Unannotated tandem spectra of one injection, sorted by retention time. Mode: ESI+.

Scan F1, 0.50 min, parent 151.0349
# Dominant (over 40%)
86.9930; 128.0191; 105.0034; 110.0091
# Intermediate (10 to 40%)
82.0145; 100.0241; 123.0137; 146.0298; 96.9882; 87.9945; 106.0045; 118.0351; 129.0211; 111.0103
# Minor (up to 10%)
88.9911; 107.0003; 147.0305; 83.0156

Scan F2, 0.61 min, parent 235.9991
# Dominant (over 40%)
144.1024; 210.0278; 192.0185
# Intermediate (10 to 40%)
184.9974; 174.9761

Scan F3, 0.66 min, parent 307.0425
# Dominant (over 40%)
133.0343; 201.0609
# Intermediate (10 to 40%)
175.0450; 115.0242; 170.0625; 171.0498; 145.0331; 227.0404; 187.0446; 151.0455; 127.0231; 202.0630; 203.0605; 153.0405; 203.0382; 171.0137; 245.0496; 101.0087

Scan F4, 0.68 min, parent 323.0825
# Dominant (over 40%)
161.0287; 187.0447; 133.0344; 155.0183; 175.0446; 173.0288
# Intermediate (10 to 40%)
151.0450; 231.0341; 162.0311; 129.0024; 163.0279; 115.0236; 157.0330; 189.0422; 147.0148; 217.0545; 188.0468; 179.0387

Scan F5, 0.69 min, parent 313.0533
# Dominant (over 40%)
187.0446; 175.0449; 133.0346; 151.0010
# Intermediate (10 to 40%)
173.0290; 155.0183; 151.0448; 152.9990; 169.0107; 115.0245; 157.0334; 210.0264; 217.0542; 239.0165; 188.0461; 221.0065; 185.0287
# Minor (up to 10%)
176.0475

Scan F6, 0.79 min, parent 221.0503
# Dominant (over 40%)
131.0190; 113.0089; 157.0342; 149.0283
# Intermediate (10 to 40%)
175.0466; 189.0363; 139.0247; 133.0144; 171.0276; 134.9982; 162.9946; 115.0066; 147.0084; 103.0250; 132.0209; 85.0137; 86.9925; 126.9718

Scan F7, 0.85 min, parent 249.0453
# Dominant (over 40%)
131.0187; 157.0343; 113.0082; 175.0452; 149.0293; 139.0237
# Intermediate (10 to 40%)
177.0239; 193.0556; 103.0239; 159.0135; 158.0357; 132.0202; 121.0348; 85.0141; 129.0397; 133.0162
# Minor (up to 10%)
114.0089; 185.0297

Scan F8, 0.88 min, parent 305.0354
# Dominant (over 40%)
171.0498; 145.0340; 153.0394
# Intermediate (10 to 40%)
127.0231; 163.0447; 189.0612; 113.0341; 131.0188; 172.0518; 117.0399; 189.0243; 215.0395; 157.0343; 171.0126; 197.0280; 135.0496; 147.0328; 99.0291

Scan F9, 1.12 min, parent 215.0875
# Dominant (over 40%)
132.0508; 114.0402; 150.0609; 160.0447
# Intermediate (10 to 40%)
98.0445; 142.0345; 147.0368; 134.0494; 133.0524; 121.0651; 122.0681; 84.9598
# Minor (up to 10%)
115.0401; 84.0822; 152.0591; 99.0463; 186.0610; 129.0268

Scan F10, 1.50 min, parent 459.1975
# Dominant (over 40%)
459.1964
# Intermediate (10 to 40%)
241.0821
# Minor (up to 10%)
292.0546; 385.1576; 337.1451; 271.1325; 159.1147

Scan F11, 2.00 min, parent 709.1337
# Dominant (over 40%)
622.0300
# Intermediate (10 to 40%)
89.1075; 623.0386
# Minor (up to 10%)
539.9966

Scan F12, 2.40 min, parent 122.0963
# Dominant (over 40%)
105.0696; 103.0544
# Intermediate (10 to 40%)
77.0393; 79.0544; 95.0504; 104.0582; 106.0728
# Minor (up to 10%)
105.0455; 78.0417; 102.0467; 81.0325

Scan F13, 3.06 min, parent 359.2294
# Dominant (over 40%)
86.0966; 199.1802
# Intermediate (10 to 40%)
133.0599; 129.1009
# Minor (up to 10%)
229.1201; 231.0990; 87.1003; 200.1840; 87.0541; 156.0751; 230.1197; 213.0856; 84.0803; 130.1032; 129.0651; 152.0560

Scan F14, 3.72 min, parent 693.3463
# Dominant (over 40%)
217.1181; 219.1482; 247.1434
# Intermediate (10 to 40%)
120.0808; 477.2331; 376.1863; 318.1650; 220.1515; 199.1053; 231.0953
# Minor (up to 10%)
248.1478; 213.0865; 218.1196; 693.3472; 171.1113; 377.1930; 183.1488; 229.1195

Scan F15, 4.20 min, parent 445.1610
# Dominant (over 40%)
252.1012
# Intermediate (10 to 40%)
339.1333; 298.1075; 294.1122; 188.0697; 253.1052; 281.0811; 235.0758; 311.1391; 239.0718
# Minor (up to 10%)
340.1246; 297.1230; 86.0971; 357.1462; 215.1381; 385.1371; 159.0902; 120.0810

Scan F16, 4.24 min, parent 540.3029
# Dominant (over 40%)
217.1174
# Intermediate (10 to 40%)
86.0970; 218.1197
# Minor (up to 10%)
183.1134; 199.1079; 330.2007; 243.1333; 215.1382; 219.1222; 129.1016; 171.1130; 197.1279; 227.1739; 186.0853

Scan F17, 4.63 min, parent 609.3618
# Dominant (over 40%)
184.0731
# Intermediate (10 to 40%)
104.1068; 215.1390
# Minor (up to 10%)
272.1574; 385.2480; 592.3269; 185.0770; 183.1514; 442.1820; 607.2776; 125.0002; 591.2978; 243.1349

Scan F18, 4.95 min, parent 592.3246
# Dominant (over 40%)
184.0728
# Intermediate (10 to 40%)
104.1071; 574.3176
# Minor (up to 10%)
556.3029; 590.3142; 124.9989; 396.1795; 86.0973; 592.3284; 185.0784; 382.1634; 575.3068; 557.3077; 258.1137; 538.2911

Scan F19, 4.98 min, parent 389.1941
# Dominant (over 40%)
389.1920
# Intermediate (10 to 40%)
375.2158; 387.1794

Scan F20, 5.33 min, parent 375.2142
# Dominant (over 40%)
375.2137; 373.2150
# Minor (up to 10%)
227.1033

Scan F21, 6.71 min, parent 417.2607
# Dominant (over 40%)
417.2603
# Minor (up to 10%)
363.1894; 381.2010; 415.2420

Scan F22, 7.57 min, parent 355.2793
# Dominant (over 40%)
355.2802
# Intermediate (10 to 40%)
119.0521; 133.0679
# Minor (up to 10%)
96.9950; 97.0462; 149.0626; 115.0578; 147.0843

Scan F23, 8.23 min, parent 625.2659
# Dominant (over 40%)
622.0286
# Intermediate (10 to 40%)
623.0311; 625.2640; 540.0069
# Minor (up to 10%)
538.2573; 477.9904; 565.2447; 558.0184; 393.9708; 566.2499; 539.2625; 521.2545; 331.9542; 475.9930; 455.9866; 541.0085; 413.9747

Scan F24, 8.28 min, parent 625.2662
# Dominant (over 40%)
622.0295
# Intermediate (10 to 40%)
623.0321; 540.0067
# Minor (up to 10%)
477.9901; 625.2668; 393.9714; 558.0186; 475.9936; 455.9877; 538.2601; 541.0076; 413.9781

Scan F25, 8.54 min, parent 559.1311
# Dominant (over 40%)
559.1306
# Minor (up to 10%)
184.8894; 242.8498; 377.2106; 346.7824; 357.0660; 385.1789

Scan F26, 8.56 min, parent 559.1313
# Dominant (over 40%)
559.1320
# Minor (up to 10%)
184.8860; 377.2026; 135.0023

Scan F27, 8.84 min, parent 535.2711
# Dominant (over 40%)
535.2711
# Intermediate (10 to 40%)
507.2782
# Minor (up to 10%)
435.2591; 184.8886; 282.2775; 447.2206; 82.9456; 448.2153; 506.2326; 508.2813; 242.8524; 434.2171

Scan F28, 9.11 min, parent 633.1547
# Dominant (over 40%)
633.1518
# Minor (up to 10%)
184.8871; 342.7735; 145.0517

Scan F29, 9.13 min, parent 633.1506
# Dominant (over 40%)
633.1501
# Minor (up to 10%)
357.0646; 356.0674; 347.7902; 184.8882; 355.0687; 284.8074; 287.0135; 429.0871

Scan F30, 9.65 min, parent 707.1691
# Dominant (over 40%)
707.1680
# Minor (up to 10%)
355.0739; 284.8165; 359.0290; 347.0924; 184.8891; 301.0579; 357.0650

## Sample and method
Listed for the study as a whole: Ulva, Gracilaria, Asparagopsis, Halymenia
MS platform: maXis
Preparation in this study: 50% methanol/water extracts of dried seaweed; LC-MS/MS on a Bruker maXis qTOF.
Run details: material: seaweed thallus; extract: 50% methanol/water
Dataset: Macroalgae samples from Kona, HI
